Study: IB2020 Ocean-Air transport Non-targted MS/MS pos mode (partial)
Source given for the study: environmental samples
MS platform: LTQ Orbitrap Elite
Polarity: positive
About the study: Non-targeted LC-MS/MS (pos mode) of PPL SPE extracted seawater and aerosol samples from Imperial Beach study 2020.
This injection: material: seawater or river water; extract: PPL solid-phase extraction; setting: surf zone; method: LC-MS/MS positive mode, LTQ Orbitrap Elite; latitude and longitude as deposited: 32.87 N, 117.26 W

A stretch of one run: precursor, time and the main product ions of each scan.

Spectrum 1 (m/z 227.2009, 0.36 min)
- vs (> 60 %): 227.1989
- m (5–25 %): 100.1115; 209.1644
- w (≤ 5 %): 54.0762; 132.9908; 150.9026; 185.0953; 199.0733; 202.0038

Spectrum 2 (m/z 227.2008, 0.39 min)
- vs (> 60 %): 227.1998
- m (5–25 %): 100.1115; 209.1644
- w (≤ 5 %): 149.8625; 167.0691; 199.1125; 212.0624

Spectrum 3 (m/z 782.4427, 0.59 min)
- vs (> 60 %): 254.8228; 256.8198
- s (25–60 %): 198.8614; 258.8168; 314.7781; 372.7365
- m (5–25 %): 80.9473; 82.9444; 196.8643; 200.8584; 312.7813; 316.7751; 370.7406; 374.7333; 430.6947; 432.6921
- w (≤ 5 %): 138.9057; 140.9026; 260.8137; 376.7301; 434.6882; 488.6517

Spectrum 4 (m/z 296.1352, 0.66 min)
- vs (> 60 %): 296.1327
- w (≤ 5 %): 88.0390; 91.9240; 204.0864; 236.1281; 238.1072; 254.1397; 278.1412; 278.1759

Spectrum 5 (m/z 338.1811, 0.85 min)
- vs (> 60 %): 160.0962; 338.1830
- s (25–60 %): 174.1118
- m (5–25 %): 74.0603; 88.0757; 118.0856; 132.1011; 142.0857; 178.1076; 192.1230; 306.1539; 320.1705
- w (≤ 5 %): 66.9681; 98.0596; 117.9705; 125.1254; 130.0862; 160.0585; 176.8192; 227.7889; 317.1254; 334.0963

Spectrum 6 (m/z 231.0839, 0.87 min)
- vs (> 60 %): 231.0831
- w (≤ 5 %): 56.0449; 70.0646; 112.0860; 143.0689; 149.0111; 157.1003; 167.0217; 169.0850; 171.1161; 175.0744; 185.0944; 185.1307; 187.1101; 189.0900; 189.1256; 199.0565; 200.0912; 203.1054; 203.1422; 213.0906; 213.1266

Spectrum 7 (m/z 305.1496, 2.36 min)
- vs (> 60 %): 305.1507
- s (25–60 %): 259.1435
- m (5–25 %): 287.1386
- w (≤ 5 %): 226.1219; 260.1260; 287.1028

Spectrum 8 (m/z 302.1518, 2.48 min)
- vs (> 60 %): 302.1501
- m (5–25 %): 302.1759; 302.2116

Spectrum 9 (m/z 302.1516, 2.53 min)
- vs (> 60 %): 302.1479
- w (≤ 5 %): 86.0958; 172.1079; 185.1662; 257.1275; 258.1209; 259.1418; 274.1473; 284.1017; 284.1307; 284.1635; 285.1221; 286.0543

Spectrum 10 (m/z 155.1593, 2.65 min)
- vs (> 60 %): 121.0976; 155.1587
- s (25–60 %): 92.0600
- m (5–25 %): 91.0538

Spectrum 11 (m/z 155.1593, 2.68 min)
- vs (> 60 %): 121.0977; 155.1588
- s (25–60 %): 92.0601
- m (5–25 %): 91.0539
- w (≤ 5 %): 93.0665

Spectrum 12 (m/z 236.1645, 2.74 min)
- vs (> 60 %): 236.1637
- w (≤ 5 %): 218.1167

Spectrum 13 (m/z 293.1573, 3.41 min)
- vs (> 60 %): 171.1204; 293.1566
- m (5–25 %): 172.1238; 275.1466
- w (≤ 5 %): 105.0331; 153.1099

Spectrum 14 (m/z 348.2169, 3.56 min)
- vs (> 60 %): 348.2158
- w (≤ 5 %): 168.1016; 215.1270; 284.1249; 302.1388; 330.1323; 330.1716; 330.2006; 331.1283

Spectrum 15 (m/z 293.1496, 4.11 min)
- vs (> 60 %): 275.1019
- m (5–25 %): 257.0916
- w (≤ 5 %): 190.0855; 248.1270; 276.1221

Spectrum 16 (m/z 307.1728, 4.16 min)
- vs (> 60 %): 185.1359; 307.1724
- m (5–25 %): 186.1392

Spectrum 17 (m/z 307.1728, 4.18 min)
- vs (> 60 %): 185.1358; 307.1722
- m (5–25 %): 186.1391

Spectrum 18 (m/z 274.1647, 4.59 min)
- vs (> 60 %): 274.1619
- s (25–60 %): 128.0815; 129.0854; 183.1564; 246.1110; 256.0939
- m (5–25 %): 215.1833; 225.1785; 228.1001; 228.1421; 256.1301; 256.2646

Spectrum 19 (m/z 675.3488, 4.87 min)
- vs (> 60 %): 176.1062; 602.3504
- s (25–60 %): 177.1100; 601.3404; 603.3530; 675.3477

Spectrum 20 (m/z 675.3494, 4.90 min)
- vs (> 60 %): 675.3463
- s (25–60 %): 601.3466
- m (5–25 %): 176.1066; 602.3499
- w (≤ 5 %): 86.0964; 104.1070; 177.1123; 184.0736; 206.1169; 216.1019; 234.1115; 268.1914; 269.1938; 293.1488; 657.3714

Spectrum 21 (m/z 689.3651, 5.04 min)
- vs (> 60 %): 689.3622
- s (25–60 %): 190.1221
- m (5–25 %): 220.1326; 248.1274; 615.3616; 616.3655
- w (≤ 5 %): 184.0727; 191.1260; 221.1367; 230.1174; 249.1308; 307.1642; 533.2831; 617.3641

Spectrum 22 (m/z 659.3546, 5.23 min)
- vs (> 60 %): 659.3521
- s (25–60 %): 176.1066
- m (5–25 %): 177.1105; 234.1120; 585.3519; 586.3550
- w (≤ 5 %): 206.1171; 207.1198; 235.1149; 587.3581

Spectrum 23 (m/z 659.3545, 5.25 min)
- vs (> 60 %): 659.3525
- m (5–25 %): 176.1067; 585.3523; 586.3555
- w (≤ 5 %): 177.1106; 206.1172; 216.1016; 234.1120; 587.3536

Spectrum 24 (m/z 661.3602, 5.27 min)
- vs (> 60 %): 661.3641
- m (5–25 %): 70.9473; 83.9780; 96.9753; 164.2001; 172.9036; 184.0717; 306.9076; 480.0750; 587.3496

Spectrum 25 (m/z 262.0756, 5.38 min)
- vs (> 60 %): 262.0748
- m (5–25 %): 234.0801; 244.1324
- w (≤ 5 %): 216.1380; 226.2168; 234.1154; 234.1498; 242.0721; 244.0961; 247.1113; 250.0768

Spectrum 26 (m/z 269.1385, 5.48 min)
- vs (> 60 %): 251.1266
- s (25–60 %): 211.1322; 223.1327; 251.1617
- m (5–25 %): 57.0695; 149.0594; 167.0698; 185.0818; 197.0806; 205.1217; 207.1370; 209.1331; 223.1115; 223.1485; 227.1061; 227.1427; 233.1168; 233.1526; 241.1210; 241.1575
- w (≤ 5 %): 127.0772; 151.0392

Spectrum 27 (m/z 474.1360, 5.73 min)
- vs (> 60 %): 456.1158
- m (5–25 %): 243.0928; 420.1472; 439.0966
- w (≤ 5 %): 65.9679; 142.1589; 152.0712; 181.1004; 234.0164; 237.0648; 260.7270; 263.7475; 336.8243; 390.3956; 432.2771; 456.1682

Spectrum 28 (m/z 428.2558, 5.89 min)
- vs (> 60 %): 428.2521
- m (5–25 %): 392.2782
- w (≤ 5 %): 252.1599; 288.1350; 339.2161; 340.2629; 348.2900; 410.3005

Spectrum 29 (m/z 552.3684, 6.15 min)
- vs (> 60 %): 552.3668
- s (25–60 %): 535.3599
- m (5–25 %): 119.3185; 433.6606

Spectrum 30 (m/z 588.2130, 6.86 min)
- vs (> 60 %): 196.1327
- s (25–60 %): 136.1116
- m (5–25 %): 184.0728
- w (≤ 5 %): 104.1067; 178.1237; 269.1289; 506.3409; 544.3580; 552.3445; 570.3553

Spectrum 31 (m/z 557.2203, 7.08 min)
- vs (> 60 %): 281.0983; 299.1091; 367.1349; 557.2141
- s (25–60 %): 385.1454; 453.1714; 471.1820
- m (5–25 %): 195.0620; 213.0725; 539.3874
- w (≤ 5 %): 163.1105; 184.0729; 260.1994; 333.1455; 521.3656; 539.2181

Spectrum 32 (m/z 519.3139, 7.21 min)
- vs (> 60 %): 519.3068
- s (25–60 %): 447.2914
- m (5–25 %): 445.3493; 501.3750
- w (≤ 5 %): 95.0851; 156.1014; 196.1327; 198.1479; 210.1484; 222.1481; 266.2108; 426.3391; 427.3395; 444.3457; 448.2951; 475.3646; 500.3720; 502.3797

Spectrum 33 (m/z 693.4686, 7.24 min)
- vs (> 60 %): 156.1014
- s (25–60 %): 693.4677
- m (5–25 %): 157.1050
- w (≤ 5 %): 675.4628

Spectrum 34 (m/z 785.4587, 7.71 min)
- vs (> 60 %): 785.4560
- s (25–60 %): 725.4343; 726.4372
- m (5–25 %): 689.4141; 707.4235; 708.4269; 767.4428; 768.4479
- w (≤ 5 %): 103.0453; 112.1111; 177.8185; 184.0723; 220.1842; 256.3114; 346.9422; 387.2630; 394.8486; 405.2705; 671.3973; 672.4047; 686.0457; 690.4107

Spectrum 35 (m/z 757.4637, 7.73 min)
- vs (> 60 %): 757.4623
- m (5–25 %): 387.2637; 405.2743; 679.4220; 697.4315; 739.4525
- w (≤ 5 %): 53.9698; 59.9346; 67.9968; 151.9336; 153.0001; 184.0721; 191.0339; 198.7952; 253.0966; 312.3073; 321.3088; 342.3933; 366.1133; 403.1174; 653.8909

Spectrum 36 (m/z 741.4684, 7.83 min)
- vs (> 60 %): 682.4477; 741.4655
- m (5–25 %): 308.2214; 664.4387; 681.4408; 683.4535; 724.4592
- w (≤ 5 %): 152.0220; 156.0056; 171.7944; 179.9405; 261.1881; 375.3684; 399.1538; 420.9841; 550.4988; 602.1100; 613.6871; 660.0793; 665.4341; 687.2357; 725.4318

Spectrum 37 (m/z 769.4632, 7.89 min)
- vs (> 60 %): 769.4609
- s (25–60 %): 709.4401
- m (5–25 %): 691.4308; 710.4440; 751.4522
- w (≤ 5 %): 70.8897; 140.1452; 155.0863; 163.1103; 164.1924; 184.0735; 272.2392; 272.3109; 296.3641; 309.9364; 412.1444; 579.7892; 673.4088; 674.4286; 692.4335; 727.4474; 752.4556

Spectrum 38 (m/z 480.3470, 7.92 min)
- vs (> 60 %): 480.3456
- s (25–60 %): 436.3560
- m (5–25 %): 437.3592

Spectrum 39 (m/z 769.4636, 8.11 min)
- vs (> 60 %): 769.4618
- s (25–60 %): 709.4385
- m (5–25 %): 691.4297; 710.4367
- w (≤ 5 %): 53.0462; 81.0703; 90.9503; 93.0684; 129.1525; 154.0770; 171.1924; 184.0731; 275.3131; 304.9648; 539.1147; 627.8945; 702.1169; 751.4398; 752.4306

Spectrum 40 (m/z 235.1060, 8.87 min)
- vs (> 60 %): 235.1059
- s (25–60 %): 151.0388
- m (5–25 %): 111.0534
- w (≤ 5 %): 152.0421

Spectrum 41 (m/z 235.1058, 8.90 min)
- vs (> 60 %): 235.1055
- s (25–60 %): 151.0386
- m (5–25 %): 111.0532

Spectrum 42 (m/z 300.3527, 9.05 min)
- vs (> 60 %): 300.3523
- m (5–25 %): 300.0925
- w (≤ 5 %): 299.9992

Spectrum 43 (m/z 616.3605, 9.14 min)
- vs (> 60 %): 518.3818
- s (25–60 %): 500.3712
- m (5–25 %): 318.1454; 482.3608; 580.3375; 598.3459; 616.3558
- w (≤ 5 %): 104.1061; 156.1014; 266.2103; 294.2050; 408.3241; 426.3344; 506.2993; 524.3083

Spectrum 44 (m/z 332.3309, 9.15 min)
- vs (> 60 %): 119.0852; 332.3353
- m (5–25 %): 120.0884; 136.1118; 212.2370
- w (≤ 5 %): 91.0539; 156.1744; 184.2057; 213.2404; 214.2527; 240.2682

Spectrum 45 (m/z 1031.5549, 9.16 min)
- vs (> 60 %): 1014.5451; 1031.5475
- s (25–60 %): 1013.5458
- m (5–25 %): 91.8828; 111.0053; 140.0314; 227.8518; 327.0843; 331.3972; 412.1931; 516.1825; 698.7986; 790.4219; 961.6520; 995.5099; 996.5085

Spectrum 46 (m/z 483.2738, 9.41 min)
- vs (> 60 %): 483.2762
- s (25–60 %): 455.2779
- m (5–25 %): 267.1372; 279.1218; 427.2102; 437.2674; 456.2812; 465.2619
- w (≤ 5 %): 211.0745; 215.1059; 233.1167; 253.0851; 261.1115; 268.1409; 309.1480; 327.1578; 371.1474; 381.2049; 399.2158; 428.2142; 438.2696; 466.2650

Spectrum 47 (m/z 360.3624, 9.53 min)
- vs (> 60 %): 119.0830; 360.3655
- s (25–60 %): 240.2680
- m (5–25 %): 119.0915; 120.0863; 136.1096
- w (≤ 5 %): 91.0517; 184.2056; 241.2715; 242.2837; 268.2991

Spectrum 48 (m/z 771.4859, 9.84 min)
- vs (> 60 %): 771.4842
- m (5–25 %): 184.0728
- w (≤ 5 %): 148.8129; 157.9122; 195.0027; 198.2333; 213.2185; 216.1341; 321.1558; 324.0256; 355.1862; 424.0115; 467.1607; 510.7225; 514.1203; 529.2468; 615.2598; 635.8780; 671.3877; 701.4678; 709.3630; 752.9659

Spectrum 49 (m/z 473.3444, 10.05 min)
- vs (> 60 %): 473.3423
- w (≤ 5 %): 236.1615; 455.3565

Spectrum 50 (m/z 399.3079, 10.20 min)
- vs (> 60 %): 399.3070
- w (≤ 5 %): 142.9382

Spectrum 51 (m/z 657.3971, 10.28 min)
- vs (> 60 %): 657.3950
- w (≤ 5 %): 597.3740

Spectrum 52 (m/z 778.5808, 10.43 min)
- vs (> 60 %): 184.0727; 227.1748; 326.2425; 340.2581; 439.3261
- s (25–60 %): 199.1806; 453.3412
- m (5–25 %): 86.0958; 185.1649; 213.1590; 281.2214; 295.2378; 411.3311; 425.3448; 510.6129; 552.4125
- w (≤ 5 %): 87.0609; 107.9166; 183.8143; 265.1432; 276.9316; 288.7726

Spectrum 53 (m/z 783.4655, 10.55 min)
- vs (> 60 %): 679.4518; 721.4623
- s (25–60 %): 501.3171
- m (5–25 %): 184.0724; 369.2371; 375.2126; 477.3326; 483.3071; 585.3737; 617.4142; 659.4284; 661.4402; 703.4510; 783.4625
- w (≤ 5 %): 327.2271; 519.3389; 567.3592; 581.3391; 643.4219; 677.4290; 680.4507; 685.4288

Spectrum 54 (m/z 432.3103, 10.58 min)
- vs (> 60 %): 414.2990; 432.3125
- m (5–25 %): 93.0690; 107.0851; 109.1006; 133.0849; 133.1003; 135.1161; 145.1006; 147.1161; 149.1311; 151.1107; 161.1320; 163.1108; 179.1420; 192.1375; 201.1635; 227.1422; 231.1739; 290.2104; 320.2572; 396.2893

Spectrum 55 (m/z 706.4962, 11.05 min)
- vs (> 60 %): 495.2643; 551.3265
- s (25–60 %): 607.3898
- m (5–25 %): 439.2009
- w (≤ 5 %): 453.2180; 663.4516

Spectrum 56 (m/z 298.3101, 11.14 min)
- vs (> 60 %): 298.3112
- w (≤ 5 %): 87.0441

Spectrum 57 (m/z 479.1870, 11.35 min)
- vs (> 60 %): 474.1805
- s (25–60 %): 260.1065; 261.1140; 274.1221; 451.1649
- m (5–25 %): 191.0362; 246.0904; 247.0997; 273.1154; 275.1298; 288.1373; 301.0027; 315.1617; 316.1688; 339.0547; 341.0704; 355.0851; 395.1179; 438.1594; 456.1693; 469.1747; 479.1835

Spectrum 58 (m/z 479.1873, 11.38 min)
- vs (> 60 %): 474.1799
- s (25–60 %): 260.1060; 261.1138; 274.1217; 316.1683; 451.1639
- m (5–25 %): 191.0359; 246.0908; 247.0985; 273.1157; 275.1292; 282.9921; 288.1371; 315.1618; 327.0545; 339.0544; 341.0698; 355.0846; 395.1173; 456.1691; 469.1735; 479.1853

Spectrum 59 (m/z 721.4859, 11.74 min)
- vs (> 60 %): 469.2752; 721.4873
- s (25–60 %): 493.2755
- m (5–25 %): 285.2418; 397.2722; 467.2559
- w (≤ 5 %): 85.0280; 96.0967; 97.0716; 211.2048; 235.2034; 237.1439; 309.2413; 340.2304; 402.3099; 447.2914; 461.0539; 490.8672; 594.3885; 681.2439

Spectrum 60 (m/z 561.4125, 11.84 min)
- vs (> 60 %): 561.4101
- m (5–25 %): 309.1299
- w (≤ 5 %): 310.1329
